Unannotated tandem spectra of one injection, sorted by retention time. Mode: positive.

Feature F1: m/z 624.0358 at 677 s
622.028 999
540.006 137
477.990 61
558.015 42
455.990 32
415.970 32
624.033 27
393.970 25
475.990 24
331.954 21

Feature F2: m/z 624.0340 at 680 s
622.029 999
540.007 145
558.014 73
477.988 68
624.028 47
455.988 43
393.969 37
475.999 31
413.983 27
415.970 26
541.007 22

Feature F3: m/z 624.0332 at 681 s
622.029 999
540.006 134
477.989 52
558.016 51
475.992 35
624.034 32
393.971 30
415.971 24
413.978 23
455.988 22
541.012 21

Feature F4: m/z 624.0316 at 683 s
622.028 999
540.005 125
477.989 48
393.969 37
558.013 34
624.035 33
415.969 24

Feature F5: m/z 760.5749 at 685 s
184.073 999
606.110 151
496.339 106
663.321 85
709.677 84
577.521 81
224.108 76
577.482 75
153.133 74
364.405 74
728.683 72
505.141 70
439.301 69
125.001 68
258.074 68
352.028 68
456.217 68
162.907 67
708.437 67
513.243 66
631.162 66
331.152 65
455.864 65
545.871 65
555.848 65
489.224 64
150.959 62
447.119 62
534.156 62
550.181 62
606.208 62
104.107 61
163.107 61
343.201 59
441.782 59
581.729 59

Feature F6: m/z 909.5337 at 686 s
283.018 999
909.546 425
184.077 240
649.526 219
337.271 217
505.969 185
647.430 181
651.529 176
463.213 164
560.004 157
304.998 149
721.961 145
170.996 140
249.014 140
353.665 140
667.522 140
625.485 138
481.533 132
519.180 132
482.259 130
121.104 125
698.955 125
745.867 125
335.199 123
399.225 123
794.970 123
520.256 121
627.540 121
176.072 119
466.193 119
337.989 115
623.406 115
847.367 115
294.182 113
483.234 113
606.748 113

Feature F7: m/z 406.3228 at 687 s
321.209 999
339.219 828
357.229 280
360.318 183
340.219 169
184.069 141
323.216 132
320.191 121
406.317 120
322.208 117
209.073 115
179.207 108
264.265 100
358.228 88
357.275 87
325.214 84
327.209 84
385.179 84
227.911 80
248.085 78
333.194 78
295.183 75
321.165 72
362.899 72
342.258 70
250.174 69
279.131 67
316.240 67
344.718 67
188.910 66
196.023 66
343.192 66
361.274 66
129.994 65
240.045 65
296.964 65

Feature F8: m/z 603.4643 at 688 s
339.219 999
321.209 988
340.221 391
357.230 205
322.214 125
358.234 119
320.198 82
242.986 62
341.214 61
343.220 61
337.206 58
338.211 57
339.375 50
562.763 49
143.052 49
310.136 48
238.991 44
319.191 43
322.099 43
303.013 42
380.242 42
111.046 41
181.080 39
523.331 39
338.838 38
373.034 38
158.943 37
256.975 37
277.014 37
375.225 37
357.031 36
294.875 36
343.189 36
389.263 36
121.104 35
285.027 35

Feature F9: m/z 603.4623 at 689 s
339.219 999
321.211 524
340.224 294
357.230 254
322.212 141
319.192 89
358.230 75
323.220 74
337.203 63
355.228 48
350.126 46
198.948 45
320.141 45
322.124 44
485.744 44
98.975 42
342.323 42
449.238 42
568.556 42
210.968 40
351.800 40
145.042 40
323.254 38
326.292 38
437.230 38
338.216 38
367.184 38
371.763 38
397.323 38
416.678 38
497.064 38
243.977 37
335.108 37
266.008 36
293.895 36
341.212 36

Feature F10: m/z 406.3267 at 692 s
339.219 999
321.207 454
357.231 179
340.227 169
322.209 151
154.941 113
339.271 105
319.189 94
327.226 83
341.221 76
125.008 71
138.828 68
184.067 68
329.669 68
250.180 66
339.402 63
231.059 62
404.183 62
360.257 61
194.901 60
109.098 59
338.216 59
321.267 57
326.860 57
359.136 57
284.248 55
371.402 55
111.117 54
195.107 54
355.220 54
371.211 54
110.033 53
153.052 53
223.088 53
256.991 53
143.007 52

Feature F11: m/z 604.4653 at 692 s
339.218 999
321.207 991
357.230 369
340.225 312
337.206 251
322.212 217
341.218 192
343.185 146
359.272 127
283.145 126
303.231 112
358.240 110
111.084 105
220.920 105
338.199 102
339.144 99
387.314 98
451.059 98
450.129 95
450.201 95
144.085 92
216.013 92
303.041 90
545.323 90
133.101 88
194.943 88
325.275 88
321.267 87
430.197 87
91.050 85
238.075 85
355.224 85
265.246 84
319.202 84
456.217 84
536.431 84

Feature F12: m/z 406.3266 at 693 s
339.216 999
321.208 705
357.231 306
340.221 197
184.072 180
322.212 171
319.195 129
171.048 122
118.976 119
137.102 119
192.116 115
141.076 114
165.974 110
335.261 110
339.285 110
235.103 107
321.364 107
109.031 105
255.166 103
351.185 103
211.058 101
223.031 101
371.223 101
215.102 100
217.053 98
153.003 96
336.111 96
110.979 94
191.072 94
341.231 94
345.243 94
261.915 93
264.267 93
360.320 93
213.020 89
342.243 89

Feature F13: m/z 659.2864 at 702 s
659.284 999
186.077 161
313.965 98
385.105 96
459.045 92
553.688 91
477.798 87
533.371 86
317.959 83
442.184 83
623.342 83
525.686 82
339.179 80
125.030 79
652.393 79
269.065 78
493.022 78
519.276 78
141.000 77
247.017 77
323.100 77
364.049 77
367.967 77
107.052 74
155.103 74
381.028 74
475.075 73
505.160 73
423.143 70
124.081 69
447.153 69
526.179 69
580.900 69
284.957 67
348.925 67
377.144 67

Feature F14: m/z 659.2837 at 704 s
659.287 999
392.841 106
183.984 105
479.187 102
311.006 99
447.290 99
311.101 97
441.745 97
372.212 95
466.709 95
169.099 94
405.774 92
484.149 92
358.024 91
617.091 91
319.184 89
403.740 88
478.229 88
161.093 86
365.276 86
625.241 86
265.058 85
382.683 85
192.953 83
375.213 83
391.824 83
527.796 83
186.074 81
266.941 81
283.028 81
291.220 81
479.701 81
449.534 80
541.102 80
313.919 78
158.129 77

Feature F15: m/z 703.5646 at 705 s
184.073 999
339.281 326
659.288 310
660.283 296
661.265 161
185.078 133
344.104 119
465.158 119
482.228 119
197.945 116
451.046 114
524.363 114
507.609 109
186.076 104
235.796 104
573.336 104
341.260 102
265.272 99
124.993 95
96.043 93
124.077 93
519.915 93
612.477 93
682.407 93
291.168 92
311.715 92
500.416 92
650.437 92
356.794 90
643.350 90
700.973 90
133.057 88
244.014 88
297.880 88
310.052 88
314.928 88

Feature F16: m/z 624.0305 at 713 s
622.029 999
540.007 124
477.985 46
558.015 43
393.969 40
475.996 40
455.985 38
415.972 27
624.027 27
541.007 25
413.973 25

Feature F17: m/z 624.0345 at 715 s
622.030 999
540.005 151
393.972 69
477.989 54
558.016 51
475.989 46
624.032 40
415.968 31
413.977 30
455.989 28
541.012 22
351.962 21
329.952 21

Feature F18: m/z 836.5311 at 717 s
184.072 999
577.510 396
651.537 307
207.996 288
653.535 189
263.286 171
578.525 171
153.057 154
637.428 148
734.351 146
313.274 144
494.171 144
582.172 144
472.852 142
652.539 136
401.703 130
284.037 128
654.550 128
644.178 126
655.564 126
95.086 124
223.135 124
366.723 124
367.276 124
689.381 124
469.823 122
691.891 122
377.132 120
683.442 120
220.944 118
237.259 118
381.862 118
719.851 118
376.348 116
317.072 114
329.189 114

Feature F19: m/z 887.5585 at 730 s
627.531 999
283.017 883
341.303 723
628.534 592
629.544 439
184.075 347
885.549 260
630.556 199
267.265 174
269.221 165
631.512 158
203.177 153
802.552 152
95.084 126
285.019 123
525.539 121
631.564 118
603.530 116
627.632 113
131.083 111
625.518 111
287.234 107
213.174 105
725.409 105
130.064 103
247.242 102
133.100 98
303.246 98
339.285 97
396.316 97
147.121 95
601.531 95
694.537 95
119.082 94
123.092 94
264.275 94

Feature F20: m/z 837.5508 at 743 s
184.072 999
651.532 607
577.522 542
655.558 459
578.522 334
653.547 320
652.533 260
747.511 218
654.557 185
579.518 183
207.997 181
109.106 172
748.506 162
132.008 158
368.161 155
656.552 155
239.238 153
245.104 153
650.531 153
95.090 148
689.433 148
686.458 141
575.497 139
101.059 137
151.012 137
752.049 137
834.684 137
389.307 134
658.686 134
113.132 132
124.996 132
265.254 132
553.280 132
98.985 130
341.323 130
695.293 130

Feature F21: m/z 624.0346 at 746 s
622.028 999
540.006 196
477.990 53
393.970 50
558.018 49
455.987 38
475.992 37
413.972 32
415.975 30
541.004 23
289.944 22

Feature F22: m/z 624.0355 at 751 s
622.029 999
540.004 162
477.992 37
455.987 34
624.027 31
558.015 30
331.952 26
475.991 26
351.958 24
393.967 24
415.975 22

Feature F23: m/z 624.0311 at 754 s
622.030 999
540.004 151
477.988 46
558.020 41
393.972 40
413.979 35
475.990 32
455.990 31
624.035 30
415.975 29
541.011 25

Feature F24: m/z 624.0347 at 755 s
622.030 999
540.006 145
475.995 60
477.988 49
558.016 42
624.032 40
415.972 26
353.955 26
351.955 24
393.969 24
455.991 23
331.952 23
541.003 22

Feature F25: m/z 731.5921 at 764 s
184.072 999
339.291 161
125.005 99
593.584 81
554.500 75
591.569 72
132.997 59
393.300 59
354.973 55
496.348 53
652.871 53
311.937 52
365.310 48
111.117 45
97.097 45
538.180 44
573.446 43
120.079 42
153.165 42
96.092 41
149.133 41
294.312 41
606.540 41
133.101 40
337.270 40
367.318 40
601.738 40
627.517 40
314.276 39
332.309 39
237.226 38
296.155 38
504.333 38
546.467 38
706.432 38
121.104 37

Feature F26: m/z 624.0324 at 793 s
622.029 999
540.006 146
558.018 64
477.989 48
455.990 44
624.039 43
393.970 43
475.996 42
541.011 28
415.969 26
413.974 26
478.984 23
331.954 22

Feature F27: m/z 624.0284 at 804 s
622.029 999
540.004 143
477.987 53
455.987 40
475.994 36
331.952 30
558.022 29
624.036 20

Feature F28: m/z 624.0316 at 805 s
622.028 999
540.005 181
477.989 56
475.991 48
558.019 42
393.970 41
455.983 40
624.029 37
331.948 31
415.970 28
351.961 23
541.004 22

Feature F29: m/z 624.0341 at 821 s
622.029 999
540.004 137
477.987 72
558.015 51
624.031 41
393.968 41
455.983 35
475.992 30
415.970 21

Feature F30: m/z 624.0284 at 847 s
622.030 999
540.005 119
558.011 54
393.972 49
477.992 47
624.030 39
475.995 32
353.953 31
455.988 28
541.007 25
415.973 20

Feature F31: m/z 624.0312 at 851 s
622.029 999
540.002 155
477.989 47
558.016 43
413.977 31
415.971 27
455.989 27
475.993 26
624.033 26
393.969 26
291.941 24

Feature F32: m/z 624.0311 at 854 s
622.030 999
540.009 186
477.989 58
558.021 54
624.033 43
455.984 39
475.996 38
622.107 35
413.976 28
541.010 26
393.969 26
415.972 25
332.949 22
395.960 20
478.991 20

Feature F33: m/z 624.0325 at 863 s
622.029 999
540.006 120
477.989 76
558.018 58
624.029 47
475.992 40
455.985 35
393.968 34
413.975 25
351.964 22
292.913 22

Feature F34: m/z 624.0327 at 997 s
622.029 999
540.007 163
477.990 60
558.016 42
624.036 40
475.991 34
393.968 33
455.986 28
331.953 26

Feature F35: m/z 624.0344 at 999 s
622.029 999
540.007 131
477.988 58
558.014 50
475.995 38
455.984 38
393.969 34
624.035 25
541.009 22
413.975 21

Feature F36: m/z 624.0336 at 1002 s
622.029 999
540.005 142
477.989 47
558.017 45
475.993 34
393.969 31
413.973 31
541.008 29
455.989 26
624.031 25
331.953 24
415.972 23

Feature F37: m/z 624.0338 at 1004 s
622.029 999
540.006 124
477.988 47
558.017 44
393.969 37
455.987 31
624.032 26
541.007 23
413.977 22
415.972 20

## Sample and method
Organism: Homo sapiens
Mass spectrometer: maXis
Sample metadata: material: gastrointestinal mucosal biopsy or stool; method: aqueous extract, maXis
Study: Human dataset
Tags: Human, Gastrointestinal tract
